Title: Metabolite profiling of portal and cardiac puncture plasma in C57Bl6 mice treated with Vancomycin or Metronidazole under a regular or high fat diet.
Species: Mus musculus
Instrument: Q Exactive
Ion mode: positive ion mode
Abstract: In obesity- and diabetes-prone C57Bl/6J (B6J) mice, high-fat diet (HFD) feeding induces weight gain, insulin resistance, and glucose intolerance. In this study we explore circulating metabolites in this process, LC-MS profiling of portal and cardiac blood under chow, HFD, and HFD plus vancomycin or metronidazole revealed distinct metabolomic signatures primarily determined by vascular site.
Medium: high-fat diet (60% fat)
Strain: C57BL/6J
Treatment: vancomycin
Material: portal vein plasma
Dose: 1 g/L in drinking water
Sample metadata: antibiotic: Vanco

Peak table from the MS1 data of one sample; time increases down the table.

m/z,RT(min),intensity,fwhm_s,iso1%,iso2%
390.282,1.65,5.2e5,4,-,-
164.033,1.65,5.1e5,2,-,-
199.168,1.65,4.8e5,4,-,-
776.508,1.65,4.6e5,3,40,-
116.052,1.65,4.2e5,4,-,-
269.098,1.65,3.4e5,3,-,-
402.281,1.65,3.0e5,3,-,-
171.137,1.65,1.8e5,5,-,-
531.405,1.65,1.7e6,3,33,-
676.420,1.65,1.1e6,3,38,13
376.266,1.65,4.9e5,3,25,-
359.240,1.65,4.6e5,4,16,-
279.230,1.65,4.4e5,8,-,-
373.256,1.65,4.3e5,3,-,-
442.168,1.65,4.0e5,4,20,-
297.240,1.65,3.6e5,4,24,-
604.402,1.65,3.4e5,3,37,-
487.324,1.65,3.4e5,3,-,-
443.309,1.65,3.3e5,3,28,-
459.380,1.65,2.7e5,4,-,-
225.183,1.65,2.5e5,5,-,-
269.246,1.65,2.1e5,3,-,-
446.235,1.65,1.7e5,3,-,-
501.339,1.65,1.6e5,3,-,-
662.406,1.65,1.3e6,3,37,-
263.126,1.65,6.9e5,8,-,-
578.255,1.65,3.4e5,4,37,-
590.386,1.65,2.5e5,4,44,-
590.422,1.65,2.0e5,5,-,-
446.308,1.66,1.0e6,5,29,-
249.110,1.66,5.0e5,4,19,-
207.173,1.66,1.7e5,5,-,-
667.361,1.66,1.7e5,3,-,-
137.059,1.66,1.6e5,4,-,-
473.308,1.66,2.1e6,3,-,-
264.052,1.66,7.0e5,3,10,-
223.168,1.66,7.0e5,5,-,-
184.096,1.66,6.2e5,3,-,-
495.290,1.66,3.0e5,2,-,-
576.371,1.66,2.7e5,5,-,-
251.199,1.66,2.4e5,5,-,-
463.375,1.66,2.3e5,4,-,-
283.142,1.66,2.3e5,6,-,-
436.339,1.66,2.0e5,3,-,-
521.417,1.66,1.9e5,4,-,-
303.229,1.66,1.9e5,3,-,-
502.261,1.66,1.8e5,5,-,-
429.282,1.66,1.8e5,4,-,-
170.080,1.66,1.7e5,2,-,-
648.390,1.67,7.1e5,4,36,-
504.350,1.67,6.5e5,4,33,-
221.152,1.67,5.6e5,4,14,-
383.328,1.67,5.5e5,13,32,-
385.343,1.67,5.2e5,4,34,-
460.296,1.67,4.1e5,1,-,-
250.036,1.67,3.3e5,2,-,-
559.380,1.67,2.9e5,3,44,-
285.092,1.67,2.4e5,4,-,-
734.270,1.67,2.3e5,4,40,-
250.986,1.67,1.9e5,4,-,-
562.355,1.67,1.9e5,4,-,-
223.987,1.67,6.7e5,5,-,-
455.297,1.67,5.5e5,3,24,-
481.274,1.67,3.9e5,2,28,-
195.137,1.67,2.8e5,3,-,-
476.319,1.68,2.6e6,4,28,7
576.406,1.68,1.7e6,4,32,9
666.613,1.68,1.0e6,4,54,14
634.374,1.68,6.3e5,4,34,-
161.131,1.68,4.8e5,4,-,-
135.116,1.68,4.4e5,4,-,-
446.250,1.68,3.8e5,4,-,-
175.147,1.68,3.7e5,3,-,-
545.365,1.68,3.2e5,4,-,-
149.132,1.68,3.1e5,2,-,-
165.090,1.68,2.8e5,4,-,-
459.292,1.68,2.1e6,4,-,-
147.116,1.68,3.2e5,3,-,-
149.095,1.68,2.7e5,5,-,-
121.100,1.68,2.3e5,4,-,-
219.209,1.68,2.3e5,2,-,-
474.282,1.68,2.0e5,3,-,-
257.224,1.68,1.9e5,2,-,-
189.163,1.68,1.9e5,2,-,-
305.245,1.68,1.8e5,3,-,-
562.391,1.69,1.1e6,4,33,-
441.281,1.69,5.8e5,3,28,-
243.209,1.69,3.5e5,3,-,-
614.239,1.69,3.3e5,4,-,-
392.285,1.69,2.8e5,3,-,-
86.096,1.69,2.5e5,3,-,-
546.362,1.69,2.5e5,5,-,-
326.148,1.69,2.4e5,2,-,-
516.350,1.69,2.3e5,7,-,-
383.364,1.69,2.1e5,2,-,-
97.817,1.69,1.9e5,3,-,-
553.332,1.69,2.3e6,3,31,7
502.241,1.69,8.5e5,4,32,-
432.292,1.69,2.8e5,6,-,-
483.232,1.69,1.9e5,2,-,-
513.339,1.70,2.4e6,4,26,-
620.358,1.70,3.9e5,4,-,-
418.276,1.70,3.9e5,7,15,-
606.344,1.70,2.6e5,3,-,-
444.292,1.70,1.6e5,2,-,-
391.282,1.70,1.1e6,3,-,-
517.334,1.70,1.1e6,3,-,-
317.193,1.70,9.9e5,5,21,-
373.271,1.70,4.8e5,3,33,-
180.101,1.70,3.3e5,5,-,-
325.250,1.70,2.4e5,2,-,-
404.224,1.70,1.7e5,2,-,-
353.245,1.71,2.1e6,3,27,-
539.316,1.71,4.3e5,4,-,-
502.334,1.71,3.9e5,5,31,-
299.147,1.71,2.3e5,6,-,-
416.260,1.71,2.0e5,1,-,-
393.283,1.71,1.9e5,4,-,-
413.250,1.71,1.7e6,3,26,-
453.243,1.71,5.3e5,3,29,-
83.060,1.71,2.8e5,2,-,-
271.204,1.71,2.1e5,2,-,-
409.328,1.71,2.1e5,2,-,-
592.328,1.71,2.1e5,3,-,-
335.234,1.71,2.0e5,2,-,-
515.344,1.71,1.7e5,2,-,-
113.059,1.71,1.6e5,8,-,-
525.300,1.71,2.6e6,4,33,6
488.319,1.71,2.1e6,4,28,-
334.220,1.71,9.1e5,5,20,-
499.323,1.71,7.7e5,3,27,-
646.535,1.71,6.6e5,3,50,11
678.399,1.71,2.4e5,2,-,-
453.280,1.71,2.1e5,2,-,-
343.162,1.71,1.8e5,2,-,-
311.137,1.71,1.6e5,3,-,-
458.271,1.72,1.5e6,3,26,-
439.227,1.72,1.3e6,3,28,-
465.243,1.72,1.2e6,5,-,-
277.126,1.72,9.1e5,5,-,-
136.083,1.72,4.1e5,8,-,-
320.204,1.72,4.1e5,6,-,-
394.223,1.72,2.5e5,3,-,-
345.261,1.72,1.8e5,3,-,-
399.235,1.72,2.6e6,3,24,-
348.235,1.72,4.9e5,3,-,-
345.224,1.72,4.4e5,7,-,-
203.090,1.72,2.7e5,5,-,-
474.303,1.73,1.6e6,4,30,-
397.198,1.73,1.6e6,11,24,-
306.189,1.73,6.4e5,4,-,-
331.209,1.73,5.4e5,3,-,-
651.642,1.73,2.9e5,4,-,-
390.245,1.73,2.5e5,6,-,-
439.264,1.73,2.1e5,3,-,-
157.049,1.73,2.0e5,2,-,-
524.246,1.73,1.8e5,2,-,-
489.303,1.73,2.6e6,3,28,-
431.297,1.73,1.0e6,4,-,-
399.271,1.73,4.4e5,3,-,-
362.251,1.73,4.1e5,7,-,-
404.260,1.73,3.8e5,5,-,-
388.266,1.73,3.3e5,5,-,-
279.120,1.73,2.5e5,8,-,-
449.146,1.73,2.5e5,3,-,-
522.235,1.73,1.7e5,4,-,-
385.219,1.74,1.5e6,3,-,-
295.115,1.74,1.3e6,10,22,-
451.227,1.74,5.8e5,3,-,-
331.245,1.74,5.4e5,4,-,-
425.249,1.74,4.8e5,6,-,-
313.235,1.74,4.7e5,5,-,-
466.246,1.74,3.3e5,5,-,-
419.178,1.74,3.2e5,5,-,-
636.624,1.74,2.7e5,3,-,-
301.152,1.74,2.5e5,5,-,-
487.287,1.74,1.6e5,2,-,-
471.292,1.74,2.4e6,3,27,-
267.170,1.74,1.3e6,3,16,-
648.624,1.74,1.2e6,3,51,-
511.285,1.74,1.1e6,3,36,-
425.212,1.74,7.7e5,3,-,-
133.064,1.74,7.1e5,10,-,-
518.330,1.74,4.1e5,3,-,-
147.064,1.74,3.6e5,7,-,-
238.179,1.74,3.1e5,3,-,-
687.295,1.74,1.9e5,2,-,-
323.084,1.74,1.9e5,2,-,-
647.153,1.74,1.7e5,2,-,-
497.269,1.75,1.7e6,3,-,-
622.608,1.75,1.6e6,3,39,-
256.189,1.75,1.4e6,3,-,-
420.293,1.75,1.2e6,3,31,-
430.240,1.75,1.1e6,3,22,-
329.147,1.75,1.0e6,5,24,-
299.219,1.75,8.8e5,3,26,-
371.204,1.75,8.6e5,3,18,-
437.211,1.75,8.5e5,4,25,-
385.255,1.75,7.5e5,3,-,-
650.639,1.75,6.7e5,3,-,-
